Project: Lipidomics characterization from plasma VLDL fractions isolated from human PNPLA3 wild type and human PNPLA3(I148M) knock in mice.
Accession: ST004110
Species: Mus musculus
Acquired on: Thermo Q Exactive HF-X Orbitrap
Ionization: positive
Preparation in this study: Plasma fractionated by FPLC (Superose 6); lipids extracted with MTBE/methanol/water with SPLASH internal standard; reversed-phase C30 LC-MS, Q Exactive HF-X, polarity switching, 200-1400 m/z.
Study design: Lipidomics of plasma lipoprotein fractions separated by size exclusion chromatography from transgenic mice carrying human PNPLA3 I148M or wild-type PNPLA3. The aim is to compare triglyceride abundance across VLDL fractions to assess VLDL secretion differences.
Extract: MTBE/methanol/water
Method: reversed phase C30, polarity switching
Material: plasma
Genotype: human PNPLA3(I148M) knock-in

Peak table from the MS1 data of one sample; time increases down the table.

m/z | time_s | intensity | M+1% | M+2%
266.1974 | 1526 | 3.3e5 | - | -
263.1613 | 1526 | 3.2e5 | - | -
230.1863 | 1526 | 3.2e5 | - | -
250.1661 | 1526 | 3.1e5 | - | -
273.0855 | 1526 | 3.1e5 | - | -
291.1926 | 1526 | 3.0e5 | - | -
317.2081 | 1526 | 2.8e5 | - | -
340.2088 | 1526 | 2.7e5 | - | -
281.2081 | 1526 | 2.7e5 | - | -
305.2446 | 1526 | 2.1e5 | - | -
280.2130 | 1526 | 1.9e5 | - | -
347.2551 | 1527 | 4.7e5 | - | -
301.2232 | 1527 | 4.2e5 | - | -
305.2081 | 1527 | 3.6e5 | - | -
234.1348 | 1527 | 3.0e5 | - | -
251.1614 | 1527 | 2.9e5 | - | -
257.1971 | 1527 | 2.5e5 | - | -
299.2079 | 1527 | 2.4e5 | - | -
251.1980 | 1527 | 1.7e5 | - | -
216.1455 | 1527 | 2.7e5 | - | -
339.2502 | 1527 | 2.2e5 | - | -
325.2343 | 1528 | 2.9e5 | - | -
273.1920 | 1528 | 2.8e5 | - | -
327.2136 | 1528 | 2.6e5 | - | -
321.1781 | 1528 | 2.0e5 | - | -
311.2552 | 1528 | 1.7e5 | - | -
355.2451 | 1529 | 2.7e5 | - | -
219.1449 | 1529 | 1.4e5 | - | -
204.1241 | 1529 | 1.3e5 | - | -
311.2186 | 1530 | 4.6e5 | - | -
292.1514 | 1530 | 4.4e5 | - | -
231.1815 | 1530 | 1.5e5 | - | -
435.2211 | 1530 | 1.4e5 | - | -
298.1869 | 1530 | 1.4e5 | - | -
351.1885 | 1530 | 1.2e5 | - | -
208.1556 | 1530 | 1.0e5 | - | -
314.1524 | 1531 | 4.4e5 | 28 | 53
360.1577 | 1531 | 2.5e5 | - | -
305.2333 | 1531 | 2.1e5 | - | -
384.2867 | 1531 | 1.7e5 | - | -
305.0288 | 1531 | 1.5e5 | - | -
268.2212 | 1531 | 1.5e5 | - | -
362.2043 | 1531 | 1.3e5 | - | -
290.1972 | 1531 | 1.3e5 | - | -
259.1301 | 1531 | 1.2e5 | - | -
225.1607 | 1532 | 4.1e5 | - | -
259.1874 | 1532 | 3.3e5 | - | -
349.2708 | 1532 | 2.7e5 | - | -
225.1540 | 1532 | 2.0e5 | - | -
306.0310 | 1532 | 1.9e5 | - | -
247.1764 | 1532 | 1.6e5 | - | -
401.3021 | 1532 | 1.4e5 | - | -
341.2042 | 1532 | 1.3e5 | - | -
349.1728 | 1532 | 1.2e5 | - | -
411.2463 | 1532 | 1.1e5 | - | -
207.1493 | 1532 | 1.0e5 | - | -
212.1950 | 1532 | 1.0e5 | - | -
336.2139 | 1532 | 1.0e5 | - | -
288.1775 | 1533 | 4.6e5 | - | -
275.1613 | 1533 | 3.7e5 | - | -
230.1611 | 1533 | 2.2e5 | - | -
224.8187 | 1533 | 1.4e5 | - | -
371.2150 | 1533 | 1.1e5 | - | -
352.3208 | 1533 | 1.1e5 | - | -
225.2322 | 1534 | 1.6e5 | - | -
306.1670 | 1534 | 1.2e5 | - | -
345.1776 | 1534 | 1.1e5 | - | -
363.1884 | 1534 | 1.1e5 | - | -
291.2178 | 1534 | 2.8e5 | - | -
359.2150 | 1534 | 2.1e5 | - | -
266.2419 | 1534 | 1.7e5 | - | -
385.2308 | 1534 | 1.2e5 | - | -
250.1492 | 1534 | 1.0e5 | - | -
262.0500 | 1534 | 9.8e4 | - | -
285.2031 | 1535 | 2.4e5 | - | -
314.1928 | 1535 | 2.2e5 | - | -
301.1978 | 1535 | 2.1e5 | - | -
260.1831 | 1535 | 1.9e5 | - | -
259.1764 | 1535 | 1.5e5 | - | -
289.1770 | 1535 | 1.4e5 | - | -
312.1775 | 1535 | 1.2e5 | - | -
298.1985 | 1535 | 1.1e5 | - | -
259.0698 | 1535 | 1.1e5 | - | -
353.2042 | 1535 | 9.9e4 | - | -
221.1510 | 1535 | 9.4e4 | - | -
294.1670 | 1536 | 3.3e5 | - | -
248.1616 | 1536 | 2.1e5 | - | -
214.1663 | 1536 | 2.0e5 | - | -
383.2512 | 1536 | 1.9e5 | - | -
274.1656 | 1536 | 1.8e5 | - | -
241.1770 | 1536 | 1.6e5 | - | -
272.1833 | 1536 | 1.5e5 | - | -
231.1565 | 1536 | 1.2e5 | - | -
223.1305 | 1536 | 1.2e5 | - | -
220.9347 | 1537 | 1.4e5 | - | -
373.2310 | 1537 | 1.2e5 | - | -
369.2359 | 1538 | 1.1e5 | - | -
283.1502 | 1539 | 1.3e5 | - | -
258.1755 | 1539 | 1.3e5 | - | -
244.0857 | 1539 | 1.2e5 | - | -
225.0550 | 1539 | 9.6e4 | - | -
302.1931 | 1540 | 2.6e5 | - | -
228.1899 | 1540 | 2.1e5 | - | -
367.2201 | 1540 | 1.7e5 | - | -
248.1506 | 1541 | 4.0e5 | - | -
261.1669 | 1541 | 1.3e5 | - | -
307.0313 | 1541 | 1.2e5 | - | -
262.1213 | 1541 | 1.0e5 | - | -
253.1279 | 1541 | 9.4e4 | - | -
212.1139 | 1542 | 1.5e5 | - | -
272.1911 | 1542 | 1.0e5 | - | -
349.2093 | 1542 | 1.0e5 | - | -
220.0696 | 1543 | 2.2e5 | - | -
316.0016 | 1543 | 2.1e5 | - | -
228.1648 | 1543 | 1.4e5 | - | -
296.1093 | 1543 | 1.4e5 | - | -
242.0451 | 1543 | 9.5e4 | - | -
294.1109 | 1544 | 3.3e5 | - | -
399.2444 | 1544 | 2.4e5 | - | -
250.1037 | 1544 | 1.9e5 | - | -
204.0552 | 1544 | 1.3e5 | - | -
308.1266 | 1544 | 9.6e4 | - | -
227.0904 | 1545 | 4.0e5 | - | -
248.1057 | 1545 | 3.6e5 | - | -
242.1611 | 1545 | 3.7e5 | - | -
376.1640 | 1545 | 1.4e5 | - | -
242.0347 | 1546 | 4.4e5 | - | -
256.0867 | 1546 | 2.0e5 | - | -
247.0497 | 1546 | 1.8e5 | - | -
353.1237 | 1548 | 9.6e4 | - | -
296.9706 | 1549 | 2.6e5 | - | -
351.1284 | 1549 | 2.4e5 | - | -
239.1610 | 1550 | 1.3e5 | - | -
350.8923 | 1551 | 9.4e4 | - | -
323.9315 | 1553 | 1.5e5 | - | -
226.0498 | 1555 | 1.2e5 | - | -
225.0655 | 1559 | 2.0e5 | - | -
224.0679 | 1573 | 9.4e4 | - | -
417.1755 | 1579 | 2.1e5 | - | -
371.1699 | 1581 | 1.3e5 | - | -
338.3417 | 1610 | 4.0e5 | - | -
459.3290 | 1610 | 3.5e5 | - | -
679.6348 | 1610 | 3.1e5 | - | -
370.3319 | 1610 | 2.0e5 | - | -
228.2686 | 1610 | 1.9e5 | - | -
349.1835 | 1610 | 1.5e5 | - | -
520.3334 | 1610 | 1.4e5 | - | -
512.3011 | 1610 | 1.3e5 | - | -
265.0035 | 1610 | 1.3e5 | - | -
546.2859 | 1610 | 1.1e5 | - | -
586.4529 | 1610 | 1.0e5 | - | -
658.5102 | 1611 | 4.6e5 | - | -
454.3742 | 1611 | 4.5e5 | 32 | -
556.4423 | 1611 | 4.4e5 | - | -
540.4474 | 1611 | 4.3e5 | - | -
298.2740 | 1611 | 4.0e5 | - | -
496.4211 | 1611 | 3.8e5 | - | -
424.3634 | 1611 | 3.7e5 | - | -
600.4687 | 1611 | 3.4e5 | - | -
394.3532 | 1611 | 3.2e5 | - | -
379.0136 | 1611 | 3.2e5 | - | -
498.4002 | 1611 | 2.7e5 | - | -
418.3317 | 1611 | 2.7e5 | - | -
644.4947 | 1611 | 2.6e5 | - | -
205.1449 | 1611 | 2.4e5 | - | -
261.1305 | 1611 | 2.3e5 | - | -
388.2542 | 1611 | 2.2e5 | - | -
457.2770 | 1611 | 2.2e5 | - | -
228.0075 | 1611 | 2.1e5 | - | -
305.1570 | 1611 | 2.1e5 | - | -
688.5212 | 1611 | 2.0e5 | - | -
432.2808 | 1611 | 1.9e5 | - | -
256.0866 | 1611 | 1.8e5 | - | -
223.9885 | 1611 | 1.7e5 | - | -
266.2227 | 1611 | 1.6e5 | - | -
226.1802 | 1611 | 1.6e5 | - | -
226.1299 | 1611 | 1.5e5 | - | -
496.3849 | 1611 | 1.3e5 | - | -
476.3068 | 1611 | 1.3e5 | - | -
366.3012 | 1611 | 1.2e5 | - | -
542.4266 | 1611 | 1.2e5 | - | -
243.2068 | 1611 | 1.2e5 | - | -
393.3209 | 1611 | 1.2e5 | - | -
732.5473 | 1611 | 1.2e5 | - | -
244.1405 | 1611 | 1.2e5 | - | -
452.3583 | 1611 | 1.2e5 | - | -
286.0245 | 1611 | 1.1e5 | - | -
367.3242 | 1611 | 1.1e5 | - | -
327.2016 | 1611 | 1.1e5 | - | -
243.0302 | 1611 | 1.0e5 | - | -
207.1493 | 1611 | 9.7e4 | - | -
304.2997 | 1611 | 9.5e4 | - | -
224.0117 | 1612 | 2.9e5 | - | -
261.0658 | 1612 | 2.9e5 | - | -
201.0083 | 1612 | 1.5e5 | - | -
305.1572 | 1621 | 1.7e5 | - | -
256.0868 | 1621 | 1.5e5 | - | -
201.0083 | 1680 | 1.3e5 | - | -
256.0867 | 1682 | 1.0e5 | - | -
305.1570 | 1683 | 1.6e5 | - | -
261.0659 | 1702 | 3.4e5 | - | -
201.0084 | 1702 | 2.1e5 | - | -
256.0867 | 1702 | 1.9e5 | - | -
305.1571 | 1702 | 1.5e5 | - | -
701.6195 | 1706 | 4.3e5 | 43 | 23
496.4210 | 1706 | 3.9e5 | - | -
452.3949 | 1706 | 3.1e5 | - | -
336.3260 | 1706 | 2.9e5 | - | -
298.2741 | 1706 | 2.5e5 | - | -
681.6510 | 1706 | 2.3e5 | - | -
443.3347 | 1706 | 1.6e5 | - | -
400.3215 | 1706 | 1.6e5 | - | -
408.3685 | 1706 | 1.6e5 | - | -
338.3417 | 1706 | 1.2e5 | - | -
399.3085 | 1706 | 1.1e5 | - | -
368.3160 | 1706 | 1.0e5 | - | -
201.0084 | 1712 | 4.5e5 | - | -
256.0868 | 1712 | 4.4e5 | - | -
224.0118 | 1712 | 4.1e5 | - | -
388.2541 | 1712 | 3.6e5 | - | -
261.1307 | 1712 | 3.4e5 | - | -
305.1571 | 1712 | 3.0e5 | - | -
432.2806 | 1712 | 2.6e5 | - | -
228.0076 | 1712 | 2.5e5 | - | -
286.0246 | 1712 | 2.1e5 | - | -
223.9886 | 1712 | 1.4e5 | - | -
243.0194 | 1712 | 1.2e5 | - | -
305.1569 | 1721 | 1.4e5 | - | -
